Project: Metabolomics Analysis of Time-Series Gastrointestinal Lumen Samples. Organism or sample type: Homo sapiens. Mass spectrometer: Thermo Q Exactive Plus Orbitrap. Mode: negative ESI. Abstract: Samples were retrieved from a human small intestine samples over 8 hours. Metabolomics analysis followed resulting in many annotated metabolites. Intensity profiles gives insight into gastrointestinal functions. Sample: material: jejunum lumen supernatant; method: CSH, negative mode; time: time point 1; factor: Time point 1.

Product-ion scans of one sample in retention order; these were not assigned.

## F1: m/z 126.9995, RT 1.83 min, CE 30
          m/z (Th)  RelativeIntensity
           89.9357               1000
          109.3042                734
          124.4054                859

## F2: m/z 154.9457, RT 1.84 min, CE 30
          m/z (Th)  RelativeIntensity
           72.9913                 13
           73.0688                  5
          115.1286                  6
          142.1178                  6
          154.9457               1000

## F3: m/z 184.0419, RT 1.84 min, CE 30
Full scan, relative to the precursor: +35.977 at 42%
          m/z (Th)  RelativeIntensity
           76.9683                 34
          106.9111                 23
          166.0316                105
          184.0420               1000

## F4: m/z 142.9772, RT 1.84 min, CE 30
          m/z (Th)  RelativeIntensity
          142.9771                402
          143.0115                225
          143.0233               1000
          143.0349                320

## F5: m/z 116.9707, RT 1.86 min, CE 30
          m/z (Th)  RelativeIntensity
           76.7806                128
           99.9240               1000

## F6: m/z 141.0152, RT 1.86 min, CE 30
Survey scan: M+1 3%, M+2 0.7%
          m/z (Th)  RelativeIntensity
           71.6951                958
           87.2990                983
          101.0496               1000

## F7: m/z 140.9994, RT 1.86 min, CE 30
          m/z (Th)  RelativeIntensity
           76.8896                831
           76.9460                768
           79.0132                818
           97.0382                805
          104.9926                867
          107.0688                847
          113.8614                828
          118.9694                932
          128.9811                789
          138.1790               1000

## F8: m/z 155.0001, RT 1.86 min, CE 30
          m/z (Th)  RelativeIntensity
           72.9913               1000
          127.0743                472

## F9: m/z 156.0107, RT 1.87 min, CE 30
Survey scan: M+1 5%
          m/z (Th)  RelativeIntensity
           78.9717                 17
           79.9795                 32
           92.0489                428
          156.0108               1000

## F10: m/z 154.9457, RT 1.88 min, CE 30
          m/z (Th)  RelativeIntensity
           72.9912                 27
           92.0488                  7
          109.1267                  6
          154.9457               1000

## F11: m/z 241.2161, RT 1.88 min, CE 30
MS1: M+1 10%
          m/z (Th)  RelativeIntensity
          132.9794                 16
          154.9460                 61
          172.9562                 21
          201.8967                 17
          241.2160               1000

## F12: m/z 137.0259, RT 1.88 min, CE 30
          m/z (Th)  RelativeIntensity
           75.0611                 75
           76.9684                189
           94.9788               1000
          110.3756                 71

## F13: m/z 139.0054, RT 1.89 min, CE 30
          m/z (Th)  RelativeIntensity
           96.9584               1000
          108.0510                 48
          131.8908                 48
          139.0053                276

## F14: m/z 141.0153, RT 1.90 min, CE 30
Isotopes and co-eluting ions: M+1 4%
          m/z (Th)  RelativeIntensity
           98.2724                859
          100.5592               1000
          102.8850                892
          103.5400                924
          113.1730                921

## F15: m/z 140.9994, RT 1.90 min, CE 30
          m/z (Th)  RelativeIntensity
           85.8286                996
          106.1824               1000

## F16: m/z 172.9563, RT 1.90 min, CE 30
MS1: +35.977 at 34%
          m/z (Th)  RelativeIntensity
           76.9684                 21
          154.9457               1000
          172.9563                206

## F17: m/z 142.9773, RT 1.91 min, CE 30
          m/z (Th)  RelativeIntensity
          142.9773                554
          143.0236               1000
          143.1059                154

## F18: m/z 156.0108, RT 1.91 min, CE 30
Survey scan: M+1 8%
          m/z (Th)  RelativeIntensity
           78.9717                 35
           79.9793                 20
           92.0489                468
          156.0107               1000

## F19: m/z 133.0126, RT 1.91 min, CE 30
          m/z (Th)  RelativeIntensity
           71.0121                567
           72.9915                112
          115.0020               1000
          133.0131                177

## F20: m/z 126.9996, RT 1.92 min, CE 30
          m/z (Th)  RelativeIntensity
          108.5739               1000

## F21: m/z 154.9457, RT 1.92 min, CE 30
          m/z (Th)  RelativeIntensity
           74.0518                  6
          104.8477                  6
          116.0816                  7
          154.9457               1000

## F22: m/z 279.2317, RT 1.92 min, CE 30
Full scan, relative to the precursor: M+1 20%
          m/z (Th)  RelativeIntensity
          176.9283                 14
          196.9340                 21
          214.8820                 16
          232.9234                 14
          279.2315               1000

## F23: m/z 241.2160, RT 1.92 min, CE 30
          m/z (Th)  RelativeIntensity
          100.8708                 22
          154.9457                 96
          172.9567                 95
          241.2160               1000

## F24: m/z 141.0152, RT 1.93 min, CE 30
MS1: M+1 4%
          m/z (Th)  RelativeIntensity
           86.2547                618
          108.6431                637
          117.4186               1000
          119.2184                650
          141.0182                724

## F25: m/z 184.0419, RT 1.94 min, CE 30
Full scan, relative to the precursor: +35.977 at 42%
          m/z (Th)  RelativeIntensity
           74.7249                 19
           76.9684                 40
           90.2705                 18
          166.0312                101
          184.0419               1000

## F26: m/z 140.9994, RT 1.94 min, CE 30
          m/z (Th)  RelativeIntensity
           88.4618               1000
           94.7517                903
          114.5973                973

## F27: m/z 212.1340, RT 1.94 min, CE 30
          m/z (Th)  RelativeIntensity
           92.0489                369
          136.0420                263
          140.9999                381
          146.0958                521
          148.1115               1000
          156.0107                265

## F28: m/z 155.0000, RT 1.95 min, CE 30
          m/z (Th)  RelativeIntensity
           72.9914               1000

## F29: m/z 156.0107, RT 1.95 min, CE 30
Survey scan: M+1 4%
          m/z (Th)  RelativeIntensity
           78.9717                 16
           79.9794                 20
           92.0489                469
           93.9581                  9
          156.0108               1000

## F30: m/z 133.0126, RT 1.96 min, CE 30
          m/z (Th)  RelativeIntensity
           71.0123                400
           72.9914                 91
          115.0017               1000
          133.0126                168

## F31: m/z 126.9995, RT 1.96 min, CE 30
          m/z (Th)  RelativeIntensity
          101.2748                859
          103.9768                860
          104.4579                876
          117.7125               1000

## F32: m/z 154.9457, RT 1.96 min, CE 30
          m/z (Th)  RelativeIntensity
           72.9913                 22
           85.0065                  5
          154.9456               1000

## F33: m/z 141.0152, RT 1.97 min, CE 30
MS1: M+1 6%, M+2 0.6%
          m/z (Th)  RelativeIntensity
           70.2285                659
           74.1280                818
           95.0413                812
           99.4099                712
           99.4332                751
          102.8551               1000

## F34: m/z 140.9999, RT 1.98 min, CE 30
          m/z (Th)  RelativeIntensity
           86.1359               1000
           89.3777                909
          111.7939                985

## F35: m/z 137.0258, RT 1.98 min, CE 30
          m/z (Th)  RelativeIntensity
           73.3105                 93
           76.9682                157
           94.9789               1000

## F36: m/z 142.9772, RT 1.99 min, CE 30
          m/z (Th)  RelativeIntensity
           83.5844                786
          105.2929                657
          142.9779               1000

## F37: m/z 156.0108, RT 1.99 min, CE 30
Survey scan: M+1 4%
          m/z (Th)  RelativeIntensity
           78.9718                 17
           79.9793                 19
           92.0489                486
          156.0108               1000

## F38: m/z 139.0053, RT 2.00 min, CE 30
          m/z (Th)  RelativeIntensity
           96.9584               1000
          139.0052                301

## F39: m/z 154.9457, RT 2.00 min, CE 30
          m/z (Th)  RelativeIntensity
           70.0412                  6
           72.9913                 24
           78.0944                  6
          154.9457               1000

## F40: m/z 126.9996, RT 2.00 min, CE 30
          m/z (Th)  RelativeIntensity
           92.6626                977
          124.3143               1000

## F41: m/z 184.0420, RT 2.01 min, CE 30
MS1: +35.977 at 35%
          m/z (Th)  RelativeIntensity
           76.9684                 34
           79.9507                 20
           94.9787                 32
          166.0318                 99
          184.0420               1000

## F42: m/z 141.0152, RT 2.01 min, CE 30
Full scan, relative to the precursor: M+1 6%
          m/z (Th)  RelativeIntensity
           71.4012                818
           87.1780                859
          114.1562               1000

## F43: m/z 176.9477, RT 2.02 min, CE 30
          m/z (Th)  RelativeIntensity
           94.9788                167
          156.9413               1000
          158.9383                 93
          176.9483                171

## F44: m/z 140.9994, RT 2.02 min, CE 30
          m/z (Th)  RelativeIntensity
           92.6713                862
          108.9297                869
          123.6860               1000

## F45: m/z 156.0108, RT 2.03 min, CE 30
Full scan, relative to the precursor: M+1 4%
          m/z (Th)  RelativeIntensity
           78.9716                 33
           79.9794                 40
           92.0489                484
          156.0108               1000

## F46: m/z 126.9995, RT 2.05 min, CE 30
          m/z (Th)  RelativeIntensity
           70.2500                943
           76.5634                918
          121.1186               1000

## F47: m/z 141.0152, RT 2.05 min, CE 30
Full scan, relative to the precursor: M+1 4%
          m/z (Th)  RelativeIntensity
           72.9007                884
           80.9718                824
           84.0798                733
           97.1150               1000
           99.0481                814
          104.0228                899
          104.1355                761
          133.9751                939

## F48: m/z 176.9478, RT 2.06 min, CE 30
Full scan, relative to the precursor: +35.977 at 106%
          m/z (Th)  RelativeIntensity
           94.9789                164
          156.9413               1000
          158.9372                121
          176.9482                183

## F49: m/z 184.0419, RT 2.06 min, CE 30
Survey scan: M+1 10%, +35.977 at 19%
          m/z (Th)  RelativeIntensity
           76.9684                 32
           94.9789                 31
          105.0759                 18
          166.0312                 93
          184.0421               1000

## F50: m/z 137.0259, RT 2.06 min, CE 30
          m/z (Th)  RelativeIntensity
           73.9800                 92
           76.1244                 83
           76.9686                 83
           77.5887                 88
           85.3507                105
           89.1836                 94
           94.9790               1000

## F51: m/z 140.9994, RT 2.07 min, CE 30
          m/z (Th)  RelativeIntensity
           78.9709                865
           89.0186               1000
          124.8086                841

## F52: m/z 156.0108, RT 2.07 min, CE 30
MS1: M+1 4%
          m/z (Th)  RelativeIntensity
           78.9716                 15
           79.9794                 34
           92.0489                461
          156.0108               1000

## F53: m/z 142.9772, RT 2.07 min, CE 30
          m/z (Th)  RelativeIntensity
           84.4486                778
          115.6245                690
          139.4778               1000
          142.9781                943

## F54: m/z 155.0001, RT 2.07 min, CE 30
          m/z (Th)  RelativeIntensity
           72.9913               1000

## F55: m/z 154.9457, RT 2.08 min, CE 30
          m/z (Th)  RelativeIntensity
           72.9913                 14
          108.8612                  6
          154.9458               1000

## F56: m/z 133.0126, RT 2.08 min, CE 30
          m/z (Th)  RelativeIntensity
           71.0121                359
          115.0021               1000
          133.0125                116

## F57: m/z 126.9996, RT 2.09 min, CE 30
          m/z (Th)  RelativeIntensity
           89.2864               1000

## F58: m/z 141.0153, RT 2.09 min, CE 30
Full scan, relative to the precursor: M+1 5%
          m/z (Th)  RelativeIntensity
          141.0187               1000

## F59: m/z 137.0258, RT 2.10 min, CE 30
          m/z (Th)  RelativeIntensity
           76.9683                121
           94.9791               1000
          122.4810                 90

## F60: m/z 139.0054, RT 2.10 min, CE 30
          m/z (Th)  RelativeIntensity
           96.9585               1000
          139.0054                241

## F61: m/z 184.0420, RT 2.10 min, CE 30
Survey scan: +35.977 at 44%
          m/z (Th)  RelativeIntensity
           76.9684                 28
           94.9790                 20
          155.1308                 23
          166.0321                102
          169.1015                 24
          184.0420               1000

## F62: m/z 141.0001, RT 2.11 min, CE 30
          m/z (Th)  RelativeIntensity
           73.8156                811
          109.1583                905
          122.6573                960
          135.8127               1000

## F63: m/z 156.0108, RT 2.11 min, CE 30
          m/z (Th)  RelativeIntensity
           78.9719                 18
           79.9793                 41
           92.0489                429
          143.1836                 10
          156.0108               1000

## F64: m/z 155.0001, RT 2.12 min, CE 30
          m/z (Th)  RelativeIntensity
           72.9914               1000
           81.9236                242

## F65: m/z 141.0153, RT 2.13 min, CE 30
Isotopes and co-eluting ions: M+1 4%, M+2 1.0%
          m/z (Th)  RelativeIntensity
           96.8201                767
          100.0297                762
          141.0188               1000

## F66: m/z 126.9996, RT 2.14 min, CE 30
          m/z (Th)  RelativeIntensity
           87.2384                754
          118.9109               1000

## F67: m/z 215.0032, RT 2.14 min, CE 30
          m/z (Th)  RelativeIntensity
           92.0488                 22
           93.0520                 41
          142.9947                 24
          143.9985                 26
          147.0999                148
          149.1151                332
          154.9457               1000
          172.9566                148
          196.9923                117

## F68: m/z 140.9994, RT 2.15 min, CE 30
          m/z (Th)  RelativeIntensity
           71.4129                915
           92.7222                828
          104.8868                740
          121.4181                947
          136.9241               1000

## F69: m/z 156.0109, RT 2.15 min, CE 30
          m/z (Th)  RelativeIntensity
           78.9716                 20
           79.9794                 39
           92.0489                449
          156.0108               1000

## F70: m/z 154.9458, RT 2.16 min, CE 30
          m/z (Th)  RelativeIntensity
           72.9913                  8
          154.9457               1000

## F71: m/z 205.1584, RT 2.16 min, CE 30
          m/z (Th)  RelativeIntensity
          154.9575                 17
          194.8329                 16
          205.1583               1000

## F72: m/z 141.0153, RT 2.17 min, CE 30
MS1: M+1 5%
          m/z (Th)  RelativeIntensity
           75.0400                819
           97.0383               1000

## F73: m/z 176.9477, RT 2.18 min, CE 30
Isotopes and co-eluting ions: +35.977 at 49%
          m/z (Th)  RelativeIntensity
           76.9682                 25
           94.9792                141
          156.9414               1000
          158.9367                112
          176.9477                146

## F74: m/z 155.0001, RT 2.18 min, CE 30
          m/z (Th)  RelativeIntensity
           72.9915               1000
          129.9565                249

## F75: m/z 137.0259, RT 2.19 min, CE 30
          m/z (Th)  RelativeIntensity
           76.9688                109
           94.9788               1000
          105.2570                101

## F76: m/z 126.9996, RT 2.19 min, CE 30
          m/z (Th)  RelativeIntensity
          126.9033               1000

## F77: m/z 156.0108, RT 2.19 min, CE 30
          m/z (Th)  RelativeIntensity
           78.9714                 19
           79.9797                 20
           92.0489                483
          156.0108               1000

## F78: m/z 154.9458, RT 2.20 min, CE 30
          m/z (Th)  RelativeIntensity
           72.9915                 23
          154.9457               1000

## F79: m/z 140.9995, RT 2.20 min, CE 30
          m/z (Th)  RelativeIntensity
           95.9433                988
          101.8945                931
          105.1295               1000

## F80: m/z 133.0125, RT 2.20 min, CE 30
          m/z (Th)  RelativeIntensity
           70.9059                107
           71.0121                499
           74.8832                 96
          115.0021               1000
          133.0123                140

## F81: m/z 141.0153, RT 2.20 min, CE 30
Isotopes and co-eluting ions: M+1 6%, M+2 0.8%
          m/z (Th)  RelativeIntensity
           98.9536                596
          141.0188               1000

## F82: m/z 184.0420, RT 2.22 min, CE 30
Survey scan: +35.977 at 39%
          m/z (Th)  RelativeIntensity
           76.9683                 28
           94.9790                 29
          166.0314                107
          184.0419               1000

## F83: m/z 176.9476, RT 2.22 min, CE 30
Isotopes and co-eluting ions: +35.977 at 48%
          m/z (Th)  RelativeIntensity
           76.9684                 29
           94.9790                149
          156.9414               1000
          158.9376                 76
          176.9475                168

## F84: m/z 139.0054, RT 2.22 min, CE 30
          m/z (Th)  RelativeIntensity
           77.9968                 53
           96.9584               1000
          139.0056                329

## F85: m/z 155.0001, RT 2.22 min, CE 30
          m/z (Th)  RelativeIntensity
           72.9912               1000

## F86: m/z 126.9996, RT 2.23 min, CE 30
          m/z (Th)  RelativeIntensity
           80.2940                987
          108.7055               1000
          115.1243                970

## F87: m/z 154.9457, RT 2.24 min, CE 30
          m/z (Th)  RelativeIntensity
           72.9914                 14
          154.9457               1000

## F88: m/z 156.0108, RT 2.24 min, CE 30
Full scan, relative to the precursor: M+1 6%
          m/z (Th)  RelativeIntensity
           78.9717                 17
           79.9796                 14
           92.0489                457
          102.9630                  9
          156.0108               1000

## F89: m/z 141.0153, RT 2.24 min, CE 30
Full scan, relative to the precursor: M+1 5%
          m/z (Th)  RelativeIntensity
           73.2435                715
           73.2958               1000
           74.7188                687
           83.7804                662
          129.9618                789

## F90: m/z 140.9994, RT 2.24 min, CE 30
          m/z (Th)  RelativeIntensity
           75.2225                806
           79.7428                832
           87.9613                866
           92.2248               1000
           99.1506                744
          101.9652                842

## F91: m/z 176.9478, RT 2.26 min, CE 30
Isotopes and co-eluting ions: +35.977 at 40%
          m/z (Th)  RelativeIntensity
           94.9789                194
          156.9414               1000
          158.9363                106
          176.9487                198
